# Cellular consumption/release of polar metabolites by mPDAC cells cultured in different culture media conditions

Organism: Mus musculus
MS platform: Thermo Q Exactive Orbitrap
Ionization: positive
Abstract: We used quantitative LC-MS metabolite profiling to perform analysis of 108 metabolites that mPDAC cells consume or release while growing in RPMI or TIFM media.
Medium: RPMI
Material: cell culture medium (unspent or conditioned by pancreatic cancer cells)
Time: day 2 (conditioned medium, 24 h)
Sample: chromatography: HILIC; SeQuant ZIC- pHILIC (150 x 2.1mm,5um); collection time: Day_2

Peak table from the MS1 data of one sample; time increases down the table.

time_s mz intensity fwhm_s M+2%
18 239.150 4.7e4 7 -
44 185.202 4.7e4 55 -
55 147.081 6.2e4 95 -
60 405.200 5.7e4 94 -
73 239.150 5.3e4 77 -
78 171.186 7.7e4 53 -
84 74.097 5.9e5 73 -
85 354.337 2.9e5 97 -
95 144.983 6.1e5 106 -
102 146.981 2.6e5 101 -
106 591.498 4.7e5 11 -
106 682.364 2.6e5 4 -
107 846.683 5.0e5 7 -
107 659.289 3.0e5 6 -
107 848.699 2.7e5 6 -
108 795.772 4.8e5 11 -
108 536.167 4.4e5 12 -
108 806.695 4.3e5 8 -
108 206.175 3.3e5 19 -
108 617.627 3.0e5 12 -
108 90.411 2.1e5 5 -
109 906.260 5.8e5 23 -
109 82.513 5.2e5 16 -
109 542.208 4.0e5 8 -
109 91.969 3.8e5 5 -
109 86.626 3.7e5 7 -
109 480.335 3.6e5 7 -
109 90.412 3.5e5 8 -
111 458.323 6.2e5 13 -
111 837.618 5.9e5 9 -
111 91.744 5.9e5 12 -
111 787.605 5.7e5 14 -
111 759.223 5.2e5 14 -
111 818.581 5.1e5 5 -
111 190.050 4.9e5 24 -
111 908.259 4.6e5 16 -
111 232.649 4.0e5 23 -
111 75.607 3.7e5 11 -
111 670.309 3.0e5 8 -
111 205.923 2.9e5 7 -
112 91.407 6.1e5 16 -
112 88.518 5.9e5 14 -
112 76.395 5.8e5 28 -
112 662.512 5.7e5 12 -
112 648.465 5.7e5 14 -
112 335.037 5.7e5 6 -
112 70.925 5.5e5 11 -
112 341.306 5.2e5 31 -
112 523.472 5.2e5 8 -
112 159.589 4.9e5 20 -
112 806.569 4.8e5 13 -
112 92.079 4.7e5 13 -
112 758.570 4.5e5 16 -
112 802.663 4.5e5 17 -
112 388.343 4.4e5 9 -
112 92.482 4.3e5 24 -
112 610.185 4.3e5 9 -
112 91.969 4.1e5 13 -
112 75.719 4.0e5 11 -
112 82.626 3.9e5 17 -
112 149.338 3.8e5 22 -
112 221.041 3.6e5 13 -
112 211.764 3.6e5 22 -
112 106.000 3.2e5 11 -
112 360.173 3.1e5 9 -
112 87.298 3.1e5 14 -
112 206.427 2.9e5 9 -
113 804.679 5.9e5 9 -
113 835.243 5.6e5 7 -
113 515.414 5.6e5 9 -
113 753.780 5.5e5 23 -
113 408.369 5.4e5 21 -
113 439.383 5.4e5 19 -
113 942.636 5.4e5 9 -
113 668.639 5.3e5 9 -
113 303.290 5.3e5 14 -
113 72.701 5.2e5 21 -
113 91.297 4.6e5 16 -
113 586.865 4.4e5 22 -
113 88.631 4.3e5 15 -
113 115.967 4.3e5 5 -
113 92.304 4.1e5 14 -
113 192.272 4.1e5 23 -
113 271.361 4.1e5 20 -
113 70.494 4.0e5 12 -
113 168.776 3.6e5 27 -
113 91.296 3.5e5 14 -
113 206.678 3.5e5 7 -
113 89.217 3.4e5 23 -
113 162.562 3.4e5 23 -
113 88.789 3.3e5 10 -
113 227.562 3.3e5 15 -
113 90.188 3.2e5 14 -
113 88.810 3.2e5 23 -
113 86.850 2.7e5 9 -
114 526.433 6.2e5 14 -
114 951.639 6.0e5 12 -
114 852.723 6.0e5 13 -
114 439.421 5.7e5 21 -
114 159.473 5.6e5 21 -
114 646.662 5.1e5 13 -
114 250.888 4.7e5 17 -
114 88.741 4.4e5 16 -
114 523.456 4.4e5 11 -
114 760.221 4.2e5 9 -
114 216.329 4.1e5 21 -
114 921.712 3.7e5 14 -
114 80.151 3.6e5 21 -
114 99.431 3.5e5 23 -
114 94.785 3.4e5 23 -
114 341.048 3.3e5 19 -
114 287.219 3.3e5 12 -
114 320.607 3.3e5 9 -
114 107.608 3.1e5 12 -
114 81.562 3.0e5 16 -
114 121.900 3.0e5 17 -
115 430.390 6.0e5 15 -
115 894.701 5.5e5 21 -
115 761.651 4.7e5 17 -
115 701.593 4.4e5 19 -
115 382.302 4.4e5 16 -
115 98.809 4.4e5 8 -
115 707.601 4.4e5 13 -
115 146.713 4.3e5 24 -
115 188.445 4.1e5 22 -
115 79.288 4.0e5 24 -
115 136.105 4.0e5 19 -
115 119.329 3.9e5 16 -
115 165.625 3.7e5 22 -
115 437.022 3.5e5 14 -
115 109.809 3.5e5 21 -
115 384.582 3.3e5 18 -
115 119.963 3.2e5 8 -
115 79.115 3.1e5 16 -
115 98.002 3.0e5 12 -
115 79.622 3.0e5 21 -
115 531.276 2.8e5 14 -
116 858.771 6.2e5 17 -
116 689.612 5.7e5 12 -
116 784.584 5.4e5 27 -
116 748.595 5.1e5 22 -
116 706.591 4.8e5 22 -
116 91.520 4.7e5 12 -
116 294.447 4.5e5 22 -
116 184.731 4.4e5 19 -
116 302.356 4.3e5 22 -
116 469.811 4.3e5 24 -
116 79.510 4.3e5 26 -
116 104.427 4.2e5 13 -
116 175.095 3.8e5 17 -
116 128.710 3.8e5 23 -
116 264.963 3.7e5 22 -
116 133.073 3.5e5 23 -
116 766.642 3.4e5 9 -
116 397.294 3.3e5 19 -
116 411.562 3.3e5 26 -
116 455.416 3.3e5 15 -
116 746.598 3.2e5 20 -
116 74.852 2.8e5 21 -
117 809.589 5.9e5 14 -
117 656.584 5.4e5 14 -
117 350.416 5.2e5 22 -
117 360.180 5.1e5 14 -
117 752.634 4.9e5 13 -
117 516.391 4.6e5 12 -
117 923.728 4.6e5 27 -
117 784.723 4.6e5 24 -
117 586.858 4.2e5 14 -
117 245.196 3.9e5 19 -
117 256.784 3.9e5 12 -
117 138.012 3.9e5 15 -
117 711.575 3.8e5 20 -
117 197.556 3.4e5 24 -
117 150.226 3.3e5 12 -
117 144.157 3.3e5 22 -
119 313.144 6.0e5 17 -
119 798.534 6.0e5 21 -
119 925.743 4.7e5 27 -
119 250.891 4.1e5 19 -
119 693.536 3.7e5 16 -
119 173.116 3.4e5 22 -
119 205.905 3.2e5 20 -
119 86.420 3.1e5 21 -
119 97.533 3.0e5 20 -
120 373.311 6.0e5 19 -
120 907.261 5.3e5 21 -
120 335.066 5.1e5 7 -
120 678.573 4.0e5 12 -
120 340.933 3.9e5 7 -
120 119.085 3.6e5 15 -
120 237.908 3.5e5 23 -
120 158.611 3.3e5 22 -
120 729.589 3.2e5 13 -
120 152.945 3.1e5 29 -
120 728.620 2.6e5 16 -
121 838.630 5.7e5 17 -
121 424.364 5.3e5 20 -
121 357.300 5.2e5 10 -
121 319.285 5.2e5 20 -
121 289.275 4.8e5 17 -
121 149.024 4.8e5 33 -
121 751.622 4.7e5 9 -
121 333.301 4.6e5 9 -
121 734.623 4.0e5 20 -
121 98.802 3.8e5 17 -
121 188.471 3.4e5 7 -
121 762.595 3.0e5 10 -
121 350.317 3.0e5 19 -
121 450.353 2.9e5 10 -
121 299.259 2.8e5 15 -
122 106.000 2.8e5 10 -
122 90.042 2.6e5 20 -
122 93.019 2.0e5 10 -
123 356.353 5.8e5 19 -
123 135.081 5.7e5 16 -
123 769.506 4.4e5 16 -
123 551.503 3.8e5 21 -
123 734.569 3.7e5 7 -
124 119.086 4.9e5 10 -
124 660.551 4.6e5 17 -
124 374.298 3.4e5 17 -
124 642.605 2.8e5 15 -
124 396.281 2.6e5 8 -
124 71.804 2.4e5 9 -
126 288.254 5.4e5 15 -
126 267.123 2.9e5 13 -
126 350.421 2.6e5 16 -
126 412.311 2.6e5 13 -
126 676.552 2.6e5 6 -
126 448.235 2.6e5 9 -
126 713.544 2.5e5 9 -
126 85.195 2.4e5 7 -
126 287.219 2.2e5 12 -
127 728.586 4.5e5 20 -
127 672.560 4.2e5 14 -
127 458.236 3.1e5 12 -
127 752.634 2.8e5 6 -
127 742.473 2.2e5 15 -
128 501.372 5.3e5 19 -
128 813.684 4.0e5 6 -
128 376.176 3.0e5 9 -
128 91.521 2.5e5 9 -
128 77.302 2.0e5 12 -
128 245.199 1.8e5 11 -
129 453.288 5.5e5 30 -
129 456.447 4.8e5 8 -
129 638.143 4.1e5 11 -
129 330.337 3.2e5 21 -
129 457.241 3.0e5 33 -
129 460.270 2.4e5 15 -
129 548.303 2.2e5 7 -
129 188.459 1.9e5 9 -
129 227.562 1.6e5 7 -
130 451.289 5.7e5 30 -
130 522.357 5.1e5 25 -
130 424.037 5.0e5 9 -
130 548.444 3.8e5 12 -
130 789.552 3.2e5 13 -
130 819.583 2.9e5 13 -
130 817.583 2.7e5 15 -
130 88.967 2.6e5 8 -
130 545.425 2.5e5 15 -
130 830.687 1.9e5 8 -
133 272.187 3.2e5 9 -
133 438.437 3.2e5 35 -
133 274.085 3.1e5 9 -
133 520.335 2.9e5 13 -
133 157.170 2.7e5 36 -
133 479.321 2.6e5 22 -
133 424.001 2.1e5 14 -
133 294.207 2.1e5 11 -
133 256.782 1.3e5 7 -
134 818.580 6.2e5 20 -
134 217.108 2.7e5 9 -
134 687.517 2.1e5 9 -
134 780.731 1.8e5 8 -
134 424.008 1.8e5 13 -
134 846.683 1.4e5 15 -
135 517.332 2.5e5 11 -
135 518.406 2.0e5 15 -
135 536.214 2.0e5 7 -
135 230.249 1.5e5 13 -
135 407.431 1.4e5 11 -
135 388.343 1.1e5 20 -
136 392.289 2.4e5 13 -
136 494.326 2.1e5 14 -
136 203.148 2.1e5 13 -
136 772.612 1.7e5 12 -
136 255.160 1.2e5 5 -
137 476.308 3.9e5 12 -
137 423.426 1.4e5 19 -
137 298.166 1.4e5 8 -
137 399.359 1.3e5 13 -
137 350.412 1.2e5 12 -
137 358.244 1.1e5 8 -
138 371.328 3.2e5 18 -
138 481.320 2.6e5 22 -
138 183.107 2.1e5 8 -
138 272.259 1.6e5 14 -
138 828.670 1.2e5 8 -
138 260.998 1.1e5 9 -
140 146.118 1.8e5 7 -
140 776.622 1.5e5 9 -
140 244.166 1.3e5 12 -
140 262.144 1.2e5 19 -
141 360.061 3.1e5 11 -
141 740.606 1.8e5 12 -
141 530.263 1.4e5 12 -
142 343.296 5.7e5 15 -
142 749.594 2.0e5 7 -
142 353.049 1.7e5 9 -
142 638.119 1.6e5 9 -
142 183.102 1.3e5 14 -
142 814.726 9.3e4 11 -
143 244.191 6.0e5 13 -
144 226.181 4.2e5 11 -
144 357.279 3.8e5 12 -
144 327.202 1.7e5 7 -
144 535.219 8.3e4 14 -
144 469.811 7.4e4 5 -
146 219.143 2.1e5 10 -
146 333.145 2.0e5 10 -
146 745.560 1.7e5 13 -
146 467.349 1.4e5 13 -
146 384.224 1.1e5 10 -
146 415.283 1.0e5 8 -
146 270.192 8.2e4 6 -
147 283.176 5.7e5 8 -
147 156.139 3.8e5 13 -
147 520.510 1.6e5 21 -
147 309.182 1.2e5 13 -
147 512.417 8.9e4 11 -
148 496.364 2.0e5 13 -
148 320.366 1.8e5 32 -
148 190.144 1.5e5 10 -
148 245.187 1.3e5 7 -
148 424.037 1.2e5 8 -
148 249.135 9.8e4 20 -
148 470.371 9.7e4 10 -
148 663.455 8.7e4 17 -
148 553.853 8.5e4 8 -
148 161.097 6.9e4 66 -
148 187.145 6.7e4 16 -
149 135.081 3.0e5 10 -
149 128.107 2.7e5 11 -
149 654.440 2.5e5 8 -
149 218.139 1.6e5 12 -
149 230.176 1.4e5 7 -
149 420.150 1.3e5 6 -
149 372.348 1.2e5 41 -
149 222.113 1.1e5 12 -
149 210.088 9.3e4 7 -
149 177.113 8.3e4 10 -
149 199.149 6.2e4 10 -
149 402.213 6.2e4 12 -
149 106.046 6.0e4 19 -
150 165.114 4.4e5 12 -
150 173.129 3.2e5 6 -
150 200.146 3.0e5 7 -
150 236.167 2.5e5 8 -
150 328.224 1.9e5 7 -
150 302.148 1.8e5 16 -
150 121.097 1.5e5 7 -
150 453.344 1.5e5 10 -
150 165.076 1.5e5 7 -
150 320.208 1.3e5 7 -
150 400.379 1.2e5 28 -
150 180.102 1.2e5 13 -
150 218.156 1.2e5 6 -
150 201.160 1.2e5 7 -
150 273.092 1.1e5 14 -
150 340.197 1.1e5 7 -
150 342.240 9.0e4 6 -
150 133.086 9.0e4 13 -
150 342.203 8.8e4 23 -
150 212.165 8.8e4 16 -
150 360.363 8.0e4 14 -
150 144.066 7.9e4 17 -
150 159.593 7.4e4 12 -
150 200.129 7.3e4 13 -
152 184.061 5.2e5 11 -
152 280.166 4.7e5 11 -
152 231.171 3.0e5 8 -
152 205.147 2.9e5 7 -
152 340.260 2.9e5 8 -
152 202.087 1.9e5 6 -
152 266.197 1.6e5 11 -
152 306.182 1.5e5 18 -
152 186.113 1.2e5 8 -
152 228.124 1.2e5 19 -
152 485.272 1.1e5 23 -
152 234.134 1.1e5 11 -
152 246.171 1.1e5 12 -
152 240.171 9.3e4 13 -
152 201.113 8.5e4 13 -
152 174.909 8.5e4 7 -
152 142.087 8.4e4 37 -
152 279.145 8.3e4 10 -
152 356.372 7.8e4 61 -
152 158.097 6.4e4 48 -
